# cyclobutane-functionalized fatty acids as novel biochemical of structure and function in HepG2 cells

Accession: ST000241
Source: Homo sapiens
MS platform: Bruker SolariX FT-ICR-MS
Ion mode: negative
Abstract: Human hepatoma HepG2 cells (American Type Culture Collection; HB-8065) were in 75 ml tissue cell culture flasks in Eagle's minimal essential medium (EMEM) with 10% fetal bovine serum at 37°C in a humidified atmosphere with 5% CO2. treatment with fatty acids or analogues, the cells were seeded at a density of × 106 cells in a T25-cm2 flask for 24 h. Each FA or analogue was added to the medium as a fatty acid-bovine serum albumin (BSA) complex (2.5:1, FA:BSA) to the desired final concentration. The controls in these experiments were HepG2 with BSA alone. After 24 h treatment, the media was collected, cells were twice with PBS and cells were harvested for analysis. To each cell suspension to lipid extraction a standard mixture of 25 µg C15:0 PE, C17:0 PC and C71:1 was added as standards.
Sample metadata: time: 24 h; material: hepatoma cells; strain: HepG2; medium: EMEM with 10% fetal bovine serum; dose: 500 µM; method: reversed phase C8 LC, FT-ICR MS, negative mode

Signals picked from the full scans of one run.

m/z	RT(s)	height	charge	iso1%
858.599	2011	1.0e5	-	-
747.547	2014	1.3e5	-	-
870.522	2016	1.0e5	-	-
820.532	2020	1.3e5	-	-
750.566	2020	9.8e4	-	-
802.519	2024	1.2e5	-	-
776.506	2026	1.4e5	-	-
845.542	2028	1.2e5	-	-
459.196	2030	1.0e5	-	-
794.518	2031	1.1e5	-	-
844.509	2032	1.4e5	-	-
766.496	2034	1.1e5	-	-
776.543	2036	1.3e5	-	-
858.599	2038	1.1e5	-	-
776.506	2039	1.2e5	-	-
858.654	2040	1.2e5	-	-
833.587	2040	8.9e4	-	-
747.547	2042	9.8e4	-	-
459.196	2044	7.4e4	-	-
807.574	2049	1.5e5	-	-
750.566	2050	1.1e5	-	-
820.533	2054	1.1e5	-	-
805.559	2060	1.1e5	-	-
776.506	2063	1.3e5	-	-
981.097	2063	1.2e5	-	-
276.203	2064	5.1e4	-	-
671.067	2066	1.4e5	-	-
858.654	2071	1.2e5	-	-
818.570	2073	8.3e4	-	-
747.548	2074	1.0e5	-	-
459.196	2074	7.3e4	-	-
870.522	2075	1.1e5	-	-
742.521	2075	9.6e4	-	-
650.572	2077	8.7e4	-	-
981.098	2079	1.2e5	-	-
794.517	2079	1.1e5	-	-
766.520	2079	7.4e4	-	-
750.567	2084	1.1e5	-	-
805.558	2084	8.6e4	-	-
776.543	2086	1.2e5	-	-
650.130	2091	8.1e4	-	-
794.518	2093	8.7e4	-	-
844.508	2093	1.4e5	-	-
858.597	2098	9.1e4	-	-
820.533	2099	1.2e5	-	-
858.654	2099	1.1e5	-	-
802.559	2099	1.1e5	-	-
845.542	2100	1.4e5	-	-
776.506	2101	9.5e4	-	-
776.543	2102	1.1e5	-	-
802.520	2104	1.1e5	-	-
750.566	2105	1.1e5	-	-
459.196	2105	8.7e4	-	-
718.522	2105	7.6e4	-	-
830.574	2107	9.0e4	-	-
802.559	2110	9.8e4	-	-
844.507	2113	1.3e5	-	-
223.036	2115	5.5e4	-	-
794.517	2117	9.1e4	-	-
802.559	2119	8.8e4	-	-
845.543	2123	1.3e5	-	-
776.506	2126	1.1e5	-	-
858.654	2128	1.3e5	-	-
858.598	2129	1.2e5	-	-
804.558	2135	1.4e5	-	-
776.543	2137	1.1e5	-	-
825.105	2137	7.4e4	-	-
981.098	2143	1.0e5	-	-
844.507	2144	1.1e5	-	-
776.506	2144	1.0e5	-	-
845.542	2145	1.4e5	-	-
747.547	2148	1.0e5	-	-
802.559	2153	1.0e5	-	-
833.587	2158	1.1e5	-	-
650.815	2158	8.0e4	-	-
845.542	2164	1.3e5	-	-
794.517	2167	9.0e4	-	-
776.506	2170	1.1e5	-	-
858.599	2173	1.3e5	-	-
776.543	2174	1.1e5	-	-
802.559	2174	1.0e5	-	-
844.508	2176	1.1e5	-	-
751.514	2181	1.5e5	-	-
805.560	2182	1.1e5	-	-
844.508	2192	1.1e5	-	-
669.057	2193	9.3e4	-	-
258.858	2193	8.1e4	-	-
833.588	2194	9.9e4	-	-
804.558	2195	1.3e5	-	-
459.196	2197	7.3e4	-	-
858.654	2203	1.3e5	-	-
981.096	2204	1.4e5	-	-
776.505	2205	9.9e4	-	-
845.542	2208	9.6e4	-	-
742.522	2208	8.1e4	-	-
805.559	2209	8.3e4	-	-
750.568	2213	8.8e4	-	-
718.523	2214	8.8e4	-	-
858.598	2215	1.2e5	-	-
896.534	2216	7.3e4	-	-
833.587	2219	1.4e5	-	-
802.519	2219	1.2e5	-	-
831.636	2221	7.3e4	-	-
845.542	2224	1.4e5	-	-
223.036	2225	5.7e4	-	-
981.099	2227	9.5e4	-	-
820.531	2228	8.2e4	-	-
459.196	2234	9.8e4	-	-
750.566	2234	8.3e4	-	-
804.558	2235	1.2e5	-	-
981.098	2245	9.6e4	-	-
858.598	2246	1.4e5	-	-
802.558	2249	9.8e4	-	-
844.508	2250	1.3e5	-	-
276.203	2251	5.9e4	-	-
858.654	2252	1.1e5	-	-
776.543	2252	8.7e4	-	-
858.598	2256	1.1e5	-	-
1397.871	2257	1.2e5	-	-
267.530	2257	6.8e4	-	-
981.096	2259	1.2e5	-	-
1423.887	2264	1.2e5	-	-
459.196	2264	9.7e4	-	-
1370.855	2266	1.4e5	-	-
747.547	2266	1.2e5	-	-
858.654	2267	1.3e5	-	-
804.558	2271	1.4e5	-	-
750.566	2275	1.1e5	-	-
1371.862	2275	9.3e4	-	-
833.587	2276	1.1e5	-	-
805.558	2276	9.5e4	-	-
1448.894	2277	1.4e5	-	-
828.574	2278	8.9e4	-	-
858.598	2283	1.1e5	-	-
845.541	2283	8.8e4	-	-
1423.887	2287	1.4e5	-	-
751.514	2287	1.1e5	-	-
776.543	2287	8.5e4	-	-
223.036	2288	4.9e4	-	-
804.558	2290	1.3e5	-	-
1397.871	2295	1.4e5	-	-
845.542	2298	1.0e5	-	-
1447.894	2299	1.3e5	-	-
859.600	2302	8.7e4	-	-
1423.885	2303	1.1e5	-	-
459.196	2303	8.4e4	-	-
750.566	2303	8.2e4	-	-
833.587	2309	1.2e5	-	-
751.514	2309	1.1e5	-	-
267.530	2309	6.8e4	-	-
844.507	2310	1.2e5	-	-
845.542	2316	1.1e5	-	-
808.576	2316	7.8e4	-	-
858.654	2317	1.2e5	-	-
981.097	2321	1.3e5	-	-
844.509	2324	1.3e5	-	-
833.587	2328	1.1e5	-	-
819.528	2329	1.4e5	-	-
751.513	2335	1.0e5	-	-
223.036	2339	5.7e4	-	-
871.526	2344	1.1e5	-	-
845.541	2344	7.7e4	-	-
858.599	2350	1.3e5	-	-
802.519	2353	9.7e4	-	-
751.514	2354	8.1e4	-	-
1397.876	2355	1.2e5	-	-
802.558	2355	9.3e4	-	-
845.542	2356	1.0e5	-	-
981.097	2357	1.1e5	-	-
793.514	2360	1.2e5	-	-
267.530	2360	7.3e4	-	-
858.599	2363	1.4e5	-	-
819.528	2363	1.2e5	-	-
833.587	2367	1.5e5	-	-
844.508	2370	1.3e5	-	-
223.036	2376	6.4e4	-	-
258.858	2376	6.3e4	-	-
858.654	2381	1.2e5	-	-
808.577	2381	8.4e4	-	-
845.542	2386	1.2e5	-	-
805.560	2388	9.2e4	-	-
1343.841	2389	1.3e5	-	-
669.057	2389	7.6e4	-	-
1425.901	2393	1.1e5	-	-
750.568	2394	7.2e4	-	-
858.598	2396	1.4e5	-	-
981.097	2399	8.9e4	-	-
267.530	2402	6.3e4	-	-
859.602	2403	8.9e4	-	-
1451.916	2406	1.4e5	-	-
459.196	2408	9.4e4	-	-
276.203	2409	6.3e4	-	-
1344.844	2411	1.1e5	-	-
831.636	2411	8.2e4	-	-
846.546	2412	8.3e4	-	-
793.514	2415	8.5e4	-	-
845.541	2415	9.7e4	-	-
459.196	2416	1.1e5	-	-
844.508	2417	1.3e5	-	-
751.514	2418	8.5e4	-	-
